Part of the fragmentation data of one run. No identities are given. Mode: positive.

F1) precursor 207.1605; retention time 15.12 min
Peak m/z;intensity
81.071;207
83.049;365
91.052;330
95.088;241
105.071;230
123.080;999
133.066;165
133.102;203
161.059;360
176.081;293

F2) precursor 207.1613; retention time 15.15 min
Peak m/z;intensity
69.070;232
81.071;224
83.048;254
91.055;192
95.084;217
105.071;231
107.086;186
123.081;999
147.115;217
161.060;341

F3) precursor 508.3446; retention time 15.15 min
Peak m/z;intensity
95.085;127
121.096;116
189.161;351
193.121;118
193.153;115
203.144;162
217.156;339
221.152;129
223.094;118
235.171;999

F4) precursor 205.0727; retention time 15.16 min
Peak m/z;intensity
91.054;349
95.087;343
105.072;321
123.082;999
130.044;240
131.045;268
133.102;218
147.044;955
161.058;336
175.038;471

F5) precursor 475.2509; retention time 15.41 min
Peak m/z;intensity
133.097;133
179.108;138
181.083;136
189.159;146
195.066;999
196.069;140
201.161;284
207.100;251
223.092;270
235.170;196

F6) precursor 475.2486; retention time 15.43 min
Peak m/z;intensity
133.104;126
181.085;121
195.064;999
196.071;105
201.159;233
205.088;184
207.101;118
217.158;125
223.095;260
247.170;171

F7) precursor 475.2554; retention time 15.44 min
Peak m/z;intensity
107.084;129
189.161;123
195.064;999
201.164;151
205.088;278
217.159;156
223.099;375
229.159;148
235.174;111
247.160;153

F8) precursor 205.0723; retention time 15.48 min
Peak m/z;intensity
91.054;180
102.046;280
119.050;262
130.041;403
132.056;379
133.063;234
147.044;999
161.057;464
175.038;525
190.062;255

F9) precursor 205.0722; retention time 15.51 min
Peak m/z;intensity
91.055;199
102.048;223
115.056;276
130.042;201
131.048;210
132.057;275
147.043;999
161.058;311
175.038;438
190.062;201

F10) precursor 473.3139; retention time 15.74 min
Peak m/z;intensity
109.101;158
133.100;168
179.109;199
189.163;458
192.085;174
203.145;255
205.086;999
217.156;260
223.097;762
235.171;409

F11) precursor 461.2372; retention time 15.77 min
Peak m/z;intensity
95.086;89
133.102;42
175.148;113
185.133;70
191.065;41
193.154;52
203.147;133
204.142;50
223.096;999
224.099;70

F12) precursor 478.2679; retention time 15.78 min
Peak m/z;intensity
161.135;38
175.145;74
193.149;47
203.143;115
207.102;32
221.152;91
223.097;999
224.099;129
224.157;33
241.103;47

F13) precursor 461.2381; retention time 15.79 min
Peak m/z;intensity
95.084;78
125.094;41
133.103;43
175.150;108
192.077;51
193.160;87
203.143;183
223.097;999
224.099;165
241.107;86

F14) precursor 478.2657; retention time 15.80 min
Peak m/z;intensity
133.100;48
175.146;56
193.158;34
203.144;118
205.082;35
221.155;39
222.157;31
223.096;999
224.101;130
241.109;72

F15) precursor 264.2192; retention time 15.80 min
Peak m/z;intensity
60.044;118
81.071;263
93.069;195
95.086;96
107.086;264
109.107;133
121.101;999
122.102;86
149.136;259
205.195;122

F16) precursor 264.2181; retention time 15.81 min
Peak m/z;intensity
60.045;106
81.071;349
93.069;227
95.089;153
107.086;121
109.100;124
121.102;999
123.114;85
149.132;199
205.198;138

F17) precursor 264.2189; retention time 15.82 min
Peak m/z;intensity
60.045;112
81.070;237
93.070;179
95.086;102
107.084;96
121.102;999
122.104;102
135.116;96
149.133;289
205.194;96

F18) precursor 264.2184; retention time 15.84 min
Peak m/z;intensity
60.046;79
81.070;287
93.071;197
95.086;120
107.086;111
109.102;88
121.101;999
122.105;83
135.116;95
149.132;280

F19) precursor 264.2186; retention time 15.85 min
Peak m/z;intensity
60.045;135
81.069;334
93.070;190
95.086;162
107.086;112
109.100;105
121.101;999
122.104;90
149.132;269
205.194;145

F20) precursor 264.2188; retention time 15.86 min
Peak m/z;intensity
60.044;118
81.070;267
93.070;180
95.086;132
107.086;118
121.102;999
122.105;96
123.116;104
149.133;232
205.194;92

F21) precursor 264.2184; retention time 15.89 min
Peak m/z;intensity
60.044;140
81.070;328
93.071;169
95.086;159
107.085;135
109.100;103
121.101;999
135.116;85
149.133;257
205.196;119

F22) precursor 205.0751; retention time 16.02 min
Peak m/z;intensity
81.071;265
91.055;371
93.070;338
95.085;313
105.070;999
107.085;191
119.086;423
121.101;209
133.100;217
147.116;458

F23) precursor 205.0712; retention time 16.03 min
Peak m/z;intensity
79.054;257
81.069;312
91.053;579
93.070;295
95.086;343
105.071;999
109.102;327
119.086;612
133.102;379
147.117;579

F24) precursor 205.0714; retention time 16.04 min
Peak m/z;intensity
81.070;370
91.055;433
93.071;398
95.085;337
105.070;999
107.085;343
119.085;493
121.101;301
133.100;312
147.116;415

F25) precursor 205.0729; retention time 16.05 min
Peak m/z;intensity
81.069;534
91.055;290
93.069;591
95.085;393
105.070;999
107.088;280
119.085;567
121.102;727
133.099;287
147.116;503

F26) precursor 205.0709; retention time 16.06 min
Peak m/z;intensity
79.054;400
81.070;416
91.055;323
93.069;625
95.085;369
105.069;999
107.085;361
119.086;350
121.101;649
147.117;273

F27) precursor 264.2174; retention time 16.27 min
Peak m/z;intensity
81.070;392
93.071;159
95.084;195
107.085;146
109.100;149
121.101;999
133.100;80
149.132;280
205.196;209
262.253;81

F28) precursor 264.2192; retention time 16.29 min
Peak m/z;intensity
60.044;98
81.069;278
93.069;326
95.086;153
105.065;149
121.101;999
122.105;108
135.116;117
149.131;333
205.194;111

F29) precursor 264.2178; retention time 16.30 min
Peak m/z;intensity
60.044;206
81.069;250
93.070;412
107.088;144
109.101;124
121.101;999
122.104;98
123.118;86
135.118;136
149.131;420

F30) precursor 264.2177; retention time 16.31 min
Peak m/z;intensity
60.043;87
81.069;247
93.068;233
95.085;81
105.070;69
107.086;105
109.101;69
121.101;999
149.133;300
205.194;82

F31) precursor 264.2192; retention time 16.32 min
Peak m/z;intensity
69.069;47
81.069;268
93.072;186
95.084;100
107.083;122
109.100;103
121.101;999
122.106;92
149.132;277
205.193;54

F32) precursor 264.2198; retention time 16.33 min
Peak m/z;intensity
60.042;112
81.069;208
93.071;92
95.085;124
107.086;102
109.098;170
121.101;999
122.107;89
149.134;159
205.199;76

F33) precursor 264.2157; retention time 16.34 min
Peak m/z;intensity
60.043;116
81.070;284
93.072;143
107.085;170
121.101;999
122.105;135
123.117;143
135.112;97
149.134;215
205.194;142

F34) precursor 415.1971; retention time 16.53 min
Peak m/z;intensity
181.086;999
182.084;114
190.097;439
191.115;72
191.149;49
216.099;47
221.117;439
222.109;62
223.098;47
338.190;45

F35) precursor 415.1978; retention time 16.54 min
Peak m/z;intensity
175.070;104
181.087;999
182.091;256
190.098;417
191.069;118
191.102;110
206.096;107
207.099;130
221.118;979
222.122;142

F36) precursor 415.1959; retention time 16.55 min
Peak m/z;intensity
166.061;70
176.083;78
181.086;999
182.094;87
189.087;73
190.101;483
191.105;112
206.091;74
221.118;624
222.121;96

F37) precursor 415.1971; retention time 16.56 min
Peak m/z;intensity
166.065;75
181.087;999
182.087;107
190.099;403
191.075;60
191.108;61
206.094;112
207.101;79
221.119;577
222.122;89

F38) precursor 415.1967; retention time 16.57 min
Peak m/z;intensity
166.065;76
175.074;46
181.087;999
182.088;112
190.099;421
191.105;151
206.092;129
207.103;56
221.118;698
222.125;115

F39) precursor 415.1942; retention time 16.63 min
Peak m/z;intensity
166.059;114
176.082;74
181.086;999
182.089;142
190.100;444
191.106;96
206.093;119
207.102;110
221.119;712
222.124;83

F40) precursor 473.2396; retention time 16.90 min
Peak m/z;intensity
81.071;67
121.101;72
179.117;65
187.145;141
189.173;67
215.147;90
221.195;79
223.097;999
224.097;112
241.140;68

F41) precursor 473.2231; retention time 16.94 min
Peak m/z;intensity
95.088;266
145.100;112
173.133;137
187.153;143
189.164;119
199.151;131
217.157;138
223.097;999
224.098;247
235.172;154

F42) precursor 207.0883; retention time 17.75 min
Peak m/z;intensity
67.052;157
79.055;244
81.070;521
93.070;999
94.072;224
107.086;276
121.101;755
122.104;196
161.059;269
176.083;218

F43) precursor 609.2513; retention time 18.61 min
Peak m/z;intensity
228.140;999
493.951;796
591.221;782

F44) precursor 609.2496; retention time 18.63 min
Peak m/z;intensity
480.033;876
532.325;859
591.440;999

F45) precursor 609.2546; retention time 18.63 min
Peak m/z;intensity
609.267;999

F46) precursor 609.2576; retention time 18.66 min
Peak m/z;intensity
309.288;999
581.275;999

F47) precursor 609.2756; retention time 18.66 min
Peak m/z;intensity
493.399;29
609.267;999

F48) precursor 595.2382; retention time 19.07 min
Peak m/z;intensity
125.075;50
279.114;48
595.247;999

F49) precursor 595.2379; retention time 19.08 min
Peak m/z;intensity
76.073;819
318.179;803
493.183;999
507.236;803
535.233;803

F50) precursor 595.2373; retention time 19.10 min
Peak m/z;intensity
337.198;999
535.235;999

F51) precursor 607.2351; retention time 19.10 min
Peak m/z;intensity
374.257;796
547.234;986
579.238;999

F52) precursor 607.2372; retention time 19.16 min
Peak m/z;intensity
335.224;429
435.151;335
519.245;369
547.222;476
547.276;597
548.224;677
579.284;999
580.257;382

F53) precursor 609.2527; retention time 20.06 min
Peak m/z;intensity
335.249;314
353.308;417
425.230;299
549.249;427
550.235;438
559.218;330
577.340;319
591.257;999
592.287;773
592.360;314

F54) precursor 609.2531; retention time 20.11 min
Peak m/z;intensity
515.227;136
532.294;126
549.275;201
559.257;164
560.268;213
591.262;999
592.237;161
592.308;346
593.254;136
607.248;129

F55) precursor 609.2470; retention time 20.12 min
Peak m/z;intensity
175.053;129
333.215;158
454.851;134
536.219;146
550.247;239
550.298;210
559.218;266
577.249;136
591.265;999
592.252;324

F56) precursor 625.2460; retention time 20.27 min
Peak m/z;intensity
261.231;448
321.163;401
406.912;433
538.258;849
547.310;417
565.233;763
566.262;519
582.357;393
608.285;999
616.981;511

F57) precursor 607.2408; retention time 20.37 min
Peak m/z;intensity
547.224;999

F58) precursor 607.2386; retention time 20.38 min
Peak m/z;intensity
547.234;999

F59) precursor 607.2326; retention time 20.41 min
Peak m/z;intensity
203.213;527
547.229;999
548.322;698

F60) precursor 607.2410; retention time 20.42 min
Peak m/z;intensity
445.216;331
547.227;999

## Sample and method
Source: Eremophila spathulata
Instrument: micrOTOF-Q II
Run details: phylogenetic clade: h11; setting: eremean; material: leaf extract
Data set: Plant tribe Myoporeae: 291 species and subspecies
